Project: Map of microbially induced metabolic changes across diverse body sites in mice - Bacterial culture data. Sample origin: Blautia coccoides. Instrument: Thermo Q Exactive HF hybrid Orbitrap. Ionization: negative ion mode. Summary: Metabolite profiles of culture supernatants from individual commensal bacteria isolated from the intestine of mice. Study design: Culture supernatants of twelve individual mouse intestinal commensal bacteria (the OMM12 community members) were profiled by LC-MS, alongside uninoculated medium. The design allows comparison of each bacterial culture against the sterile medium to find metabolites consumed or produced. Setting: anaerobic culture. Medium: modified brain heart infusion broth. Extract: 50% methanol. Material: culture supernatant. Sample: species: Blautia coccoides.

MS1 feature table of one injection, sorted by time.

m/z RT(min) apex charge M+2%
142.050 5.18 4.8e4 - -
200.056 5.18 3.3e4 - -
562.247 5.18 3.3e4 1 -
169.833 5.18 3.0e4 - -
176.056 5.18 1.6e4 - -
530.236 5.18 1.5e4 - -
169.834 5.18 1.4e4 - -
495.257 5.18 1.2e4 - -
181.050 5.18 1.2e4 - -
535.185 5.19 2.5e4 - -
217.034 5.19 1.5e4 - -
89.040 5.19 1.5e4 - -
290.033 5.19 1.2e4 - -
322.070 5.20 8.1e4 1 -
295.051 5.20 7.7e4 1 28
255.821 5.20 7.1e4 - -
257.113 5.20 6.1e4 - -
159.869 5.20 4.5e4 - -
249.807 5.20 4.3e4 - -
358.999 5.20 4.1e4 - -
419.915 5.20 4.0e4 - -
421.913 5.20 3.4e4 - -
405.004 5.20 2.6e4 - -
388.117 5.20 2.3e4 - -
404.181 5.20 2.1e4 - -
318.057 5.20 2.1e4 - -
362.995 5.20 1.4e4 - -
353.997 5.20 1.4e4 - -
243.134 5.20 1.4e4 - -
215.085 5.20 1.4e4 - -
395.049 5.20 1.3e4 - -
423.909 5.20 1.2e4 - -
136.862 5.22 6.1e4 - -
360.999 5.22 3.0e4 - -
386.986 5.22 2.9e4 - -
544.180 5.22 2.7e4 - -
260.072 5.22 2.6e4 - -
260.074 5.22 2.6e4 - -
317.033 5.22 2.5e4 - -
343.035 5.22 2.4e4 - -
366.072 5.22 2.3e4 - -
102.933 5.22 2.1e4 - -
483.244 5.22 1.8e4 1 -
371.088 5.22 1.4e4 - -
410.099 5.22 1.0e4 - -
182.056 5.23 1.3e4 - -
134.865 5.24 8.9e4 - -
157.061 5.24 5.7e4 - -
201.070 5.24 1.1e4 - -
260.091 5.25 1.3e4 - -
240.050 5.25 1.0e4 - -
185.027 5.27 1.6e4 - -
136.894 5.27 1.5e4 - -
455.249 5.27 1.5e4 - -
88.988 5.27 1.4e4 - -
575.200 5.27 1.1e4 - -
342.165 5.28 8.3e4 1 -
310.064 5.28 3.6e4 - -
108.935 5.28 1.8e4 - -
327.093 5.28 1.1e4 - -
222.043 5.29 8.9e4 1 -
92.929 5.29 3.1e4 - -
310.118 5.29 1.3e4 - -
89.040 5.29 1.2e4 - -
231.097 5.30 8.1e4 1 -
383.192 5.30 1.4e4 - -
278.069 5.30 1.3e4 - -
272.933 5.30 1.2e4 - -
190.949 5.32 2.6e4 - -
374.129 5.32 1.8e4 - -
183.029 5.32 1.2e4 - -
136.894 5.33 1.9e4 - -
164.835 5.33 1.5e4 - -
356.145 5.33 1.5e4 - -
220.082 5.33 1.3e4 - -
346.139 5.34 9.9e4 1 -
160.841 5.34 6.5e4 - -
162.838 5.34 6.1e4 - -
390.165 5.34 3.0e4 - -
226.035 5.34 3.0e4 - -
263.102 5.34 2.0e4 - -
185.844 5.34 1.5e4 - -
441.233 5.35 7.8e4 1 -
218.066 5.35 6.5e4 1 -
404.181 5.35 3.7e4 1 -
164.057 5.35 2.6e4 - -
183.847 5.35 1.9e4 - -
148.918 5.37 7.6e4 - -
356.254 5.37 4.8e4 - -
254.066 5.37 3.5e4 - -
438.165 5.38 5.6e4 1 -
625.300 5.38 5.3e4 1 -
217.047 5.38 2.6e4 - -
305.098 5.38 1.8e4 - -
256.058 5.38 1.2e4 - -
175.024 5.38 1.2e4 - -
277.082 5.38 1.0e4 - -
90.933 5.39 8.5e4 - -
266.087 5.39 6.1e4 1 -
469.228 5.39 3.2e4 1 -
227.076 5.39 2.7e4 - -
113.024 5.39 2.7e4 - -
264.071 5.39 1.5e4 - -
227.066 5.39 1.2e4 - -
194.923 5.41 7.4e4 - -
157.013 5.41 7.0e4 - -
217.082 5.41 2.0e4 - -
321.074 5.41 1.3e4 - -
89.009 5.41 1.2e4 - -
239.139 5.41 1.2e4 - -
196.072 5.42 5.4e4 - -
250.059 5.42 1.8e4 - -
415.164 5.42 1.7e4 - -
282.069 5.42 1.7e4 - -
260.087 5.42 1.7e4 - -
110.035 5.42 1.5e4 - -
229.118 5.42 1.3e4 - -
372.155 5.42 1.3e4 - -
146.027 5.42 1.0e4 - -
291.097 5.43 2.1e4 - -
178.814 5.43 1.5e4 - -
357.092 5.43 1.2e4 - -
514.192 5.44 8.1e4 1 -
484.177 5.44 6.9e4 1 -
300.996 5.44 5.6e4 1 44
382.100 5.44 5.4e4 1 -
345.001 5.44 4.3e4 1 -
226.799 5.44 3.3e4 - -
335.046 5.44 3.3e4 1 -
311.085 5.44 2.7e4 - -
595.271 5.44 2.7e4 - -
306.069 5.44 2.5e4 - -
463.179 5.44 2.4e4 - -
199.804 5.44 2.3e4 - -
414.161 5.44 2.3e4 - -
359.912 5.44 2.2e4 - -
361.909 5.44 2.1e4 - -
328.113 5.44 1.7e4 - -
350.090 5.44 1.7e4 - -
536.174 5.44 1.5e4 - -
334.116 5.44 1.4e4 - -
258.054 5.44 1.4e4 - -
381.150 5.44 1.2e4 - -
148.938 5.44 1.1e4 - -
379.134 5.44 1.0e4 - -
421.132 5.45 7.9e4 1 -
200.069 5.45 6.5e4 - -
298.996 5.45 6.1e4 - -
257.030 5.45 5.6e4 - -
283.032 5.45 5.0e4 1 -
197.807 5.45 4.3e4 - -
221.053 5.45 4.1e4 - -
345.092 5.45 4.0e4 1 -
195.810 5.45 3.7e4 - -
326.983 5.45 3.3e4 - -
161.056 5.45 2.1e4 - -
401.129 5.45 2.1e4 - -
202.054 5.45 1.8e4 - -
293.994 5.45 1.8e4 - -
259.027 5.45 1.8e4 - -
203.817 5.45 1.6e4 - -
257.818 5.45 1.5e4 - -
498.218 5.45 1.5e4 - -
560.234 5.45 1.4e4 - -
255.821 5.45 1.4e4 - -
273.001 5.45 1.3e4 - -
104.929 5.45 1.3e4 - -
437.106 5.45 1.2e4 - -
322.978 5.45 1.1e4 - -
339.999 5.45 1.1e4 - -
289.103 5.45 1.0e4 - -
201.821 5.46 1.0e5 - -
118.050 5.46 2.3e4 - -
102.933 5.48 2.5e4 - -
629.265 5.48 1.6e4 1 -
220.766 5.49 6.6e4 - -
180.812 5.49 5.4e4 - -
330.111 5.49 5.2e4 1 -
180.813 5.49 4.9e4 - -
272.748 5.49 3.9e4 - -
328.150 5.49 2.4e4 - -
226.760 5.49 2.1e4 - -
182.810 5.49 1.9e4 - -
344.145 5.49 1.4e4 - -
203.819 5.50 1.0e5 - -
274.056 5.50 9.4e4 1 -
305.080 5.50 6.1e4 1 -
206.789 5.50 1.3e4 - -
148.904 5.50 1.3e4 - -
443.140 5.50 1.1e4 - -
265.043 5.51 3.5e4 - -
171.029 5.51 2.6e4 - -
369.176 5.51 2.2e4 - -
204.790 5.51 1.6e4 - -
208.786 5.51 1.2e4 - -
162.838 5.53 6.2e4 - -
160.841 5.53 5.9e4 - -
287.123 5.53 3.8e4 1 -
208.028 5.53 2.3e4 - -
290.102 5.53 1.8e4 - -
189.040 5.53 1.6e4 - -
277.154 5.53 1.2e4 - -
164.835 5.54 1.5e4 - -
139.984 5.55 7.5e4 - -
183.847 5.55 2.5e4 - -
185.844 5.55 1.9e4 - -
144.066 5.55 1.8e4 - -
260.022 5.55 1.6e4 - -
184.108 5.55 1.3e4 - -
290.030 5.55 1.1e4 - -
171.040 5.56 2.9e4 - -
324.080 5.56 2.4e4 - -
270.145 5.56 2.4e4 - -
385.150 5.56 2.0e4 - -
566.281 5.56 1.9e4 1 -
526.232 5.56 1.8e4 1 -
130.050 5.56 1.3e4 - -
196.072 5.58 8.2e4 1 -
269.038 5.58 2.6e4 - -
243.134 5.58 2.3e4 - -
388.171 5.58 1.7e4 - -
125.035 5.58 1.0e4 - -
282.069 5.59 3.8e4 - -
503.213 5.59 2.9e4 1 -
250.059 5.59 2.8e4 - -
299.098 5.59 2.0e4 - -
194.996 5.59 1.8e4 - -
260.088 5.59 1.6e4 - -
443.192 5.59 1.0e4 - -
113.035 5.60 1.2e4 - -
167.020 5.61 1.0e5 - -
332.107 5.63 1.2e4 - -
288.119 5.63 1.1e4 - -
128.932 5.64 8.6e4 - -
392.142 5.64 4.0e4 1 -
259.092 5.64 3.6e4 - -
82.946 5.64 1.3e4 - -
130.929 5.64 1.2e4 - -
84.943 5.64 1.0e4 - -
225.087 5.65 3.1e4 - -
609.286 5.65 1.1e4 - -
342.165 5.66 9.0e4 1 -
320.074 5.66 5.7e4 - -
227.077 5.66 3.7e4 - -
291.097 5.66 1.3e4 - -
432.028 5.66 1.1e4 - -
258.004 5.66 1.1e4 - -
174.022 5.66 1.1e4 - -
306.106 5.66 1.1e4 - -
433.112 5.66 1.0e4 - -
112.040 5.68 3.1e4 - -
368.192 5.68 3.1e4 - -
453.208 5.68 2.8e4 - -
102.933 5.68 2.3e4 - -
414.198 5.68 2.2e4 - -
404.169 5.68 2.1e4 - -
425.202 5.69 5.1e4 1 -
227.049 5.69 3.7e4 - -
376.150 5.69 3.6e4 - -
188.056 5.69 2.6e4 - -
263.102 5.69 2.2e4 - -
146.982 5.69 1.6e4 - -
331.103 5.70 5.5e4 - -
173.056 5.70 4.5e4 - -
157.870 5.70 3.8e4 1 38
140.985 5.70 2.6e4 - -
425.239 5.70 2.5e4 1 -
257.113 5.71 2.0e4 - -
375.139 5.71 1.2e4 - -
275.069 5.71 1.1e4 - -
328.150 5.73 8.8e4 1 -
332.124 5.73 8.3e4 1 -
162.067 5.73 2.3e4 - -
308.983 5.73 1.5e4 - -
138.019 5.73 1.3e4 - -
219.044 5.74 2.4e4 - -
388.062 5.75 1.1e4 - -
227.076 5.77 7.2e4 1 -
166.054 5.77 6.5e4 - -
182.074 5.77 4.0e4 1 -
284.098 5.77 3.6e4 - -
112.051 5.77 3.0e4 - -
322.072 5.77 1.9e4 - -
152.057 5.77 1.8e4 - -
204.050 5.77 1.7e4 - -
156.877 5.77 1.0e4 - -
217.047 5.78 7.9e4 - -
271.102 5.78 4.9e4 - -
260.915 5.78 3.8e4 - -
113.035 5.78 3.7e4 - -
98.972 5.78 3.6e4 - -
228.798 5.78 2.7e4 - -
101.980 5.78 1.5e4 - -
262.910 5.78 1.4e4 - -
249.805 5.78 1.3e4 - -
92.928 5.78 1.2e4 - -
124.062 5.78 1.2e4 - -
157.025 5.79 8.7e4 - -
305.098 5.79 5.7e4 1 -
163.060 5.79 4.3e4 - -
256.058 5.79 1.7e4 - -
225.012 5.79 1.5e4 - -
310.113 5.79 1.4e4 - -
220.082 5.79 1.3e4 - -
374.210 5.79 1.0e4 - -
249.134 5.80 9.9e4 1 -
157.872 5.80 3.7e4 - -
427.218 5.80 3.2e4 1 -
362.134 5.80 2.7e4 - -
297.142 5.80 2.7e4 - -
261.108 5.80 2.6e4 - -
254.012 5.80 1.0e4 - -
295.140 5.82 1.4e4 - -
273.108 5.82 1.2e4 - -
359.084 5.83 6.3e4 1 -
425.239 5.83 6.1e4 1 -
374.207 5.83 4.3e4 - -
369.176 5.83 3.4e4 - -
468.244 5.83 1.3e4 - -
378.163 5.83 1.2e4 - -
198.076 5.83 1.2e4 - -
426.234 5.83 1.1e4 - -
427.072 5.83 1.0e4 - -
136.862 5.84 8.7e4 - -
438.111 5.84 3.6e4 - -
158.045 5.84 1.5e4 - -
137.986 5.84 1.3e4 - -
138.860 5.84 1.1e4 - -
226.801 5.85 6.8e4 - -
217.082 5.85 4.7e4 - -
328.186 5.85 2.9e4 - -
136.861 5.85 2.6e4 - -
376.150 5.85 2.5e4 - -
260.040 5.85 1.2e4 - -
392.142 5.87 2.8e4 1 -
227.078 5.87 2.5e4 - -
146.045 5.87 2.2e4 - -
316.096 5.87 1.8e4 - -
404.144 5.87 1.6e4 - -
438.147 5.87 1.3e4 - -
333.129 5.87 1.2e4 - -
189.051 5.88 3.6e4 - -
396.137 5.88 3.5e4 1 -
350.132 5.88 2.9e4 - -
364.127 5.88 1.6e4 - -
428.074 5.88 1.1e4 - -
257.113 5.89 8.6e4 1 -
376.222 5.89 1.8e4 - -
187.072 5.89 1.8e4 - -
360.122 5.89 1.3e4 - -
145.941 5.90 2.2e4 - -
403.160 5.90 1.7e4 - -
124.001 5.90 1.5e4 - -
326.109 5.90 1.2e4 - -
277.070 5.90 1.1e4 - -
87.008 5.92 7.4e4 - -
356.145 5.93 5.0e4 - -
189.931 5.93 3.5e4 - -
185.949 5.93 2.6e4 - -
94.995 5.93 1.0e4 - -
634.268 5.95 1.5e4 - -
471.259 5.97 9.7e4 1 -
334.151 5.97 7.3e4 1 -
136.909 5.97 3.5e4 - -
285.111 5.97 2.6e4 - -
339.166 5.97 2.6e4 - -
215.066 5.97 2.4e4 - -
439.218 5.97 2.2e4 - -
482.260 5.97 1.8e4 - -
338.857 5.97 1.5e4 - -
269.130 5.97 1.3e4 - -
256.935 5.97 1.0e4 - -
348.191 5.97 1.0e4 - -
516.181 5.98 3.8e4 1 -
336.857 5.98 3.5e4 - -
430.028 5.98 3.1e4 - -
498.015 5.98 1.6e4 - -
243.097 5.98 1.5e4 - -
112.963 5.98 1.3e4 - -
144.977 5.98 1.0e4 - -
100.933 5.99 2.1e4 - -
228.062 5.99 2.1e4 - -
362.134 5.99 1.7e4 - -
129.019 6.01 7.2e4 - -
173.008 6.01 5.1e4 - -
463.179 6.01 2.9e4 - -
85.029 6.01 2.4e4 - -
194.990 6.01 1.6e4 - -
296.124 6.01 1.1e4 - -
327.129 6.02 8.2e4 1 -
314.134 6.02 2.3e4 1 -
185.949 6.02 2.2e4 - -
180.899 6.03 7.5e4 - -
144.943 6.03 6.0e4 - -
229.118 6.03 4.9e4 - -
231.043 6.03 3.4e4 - -
129.016 6.03 2.5e4 - -
182.896 6.03 2.2e4 - -
465.158 6.03 2.2e4 1 -
174.001 6.03 1.3e4 - -
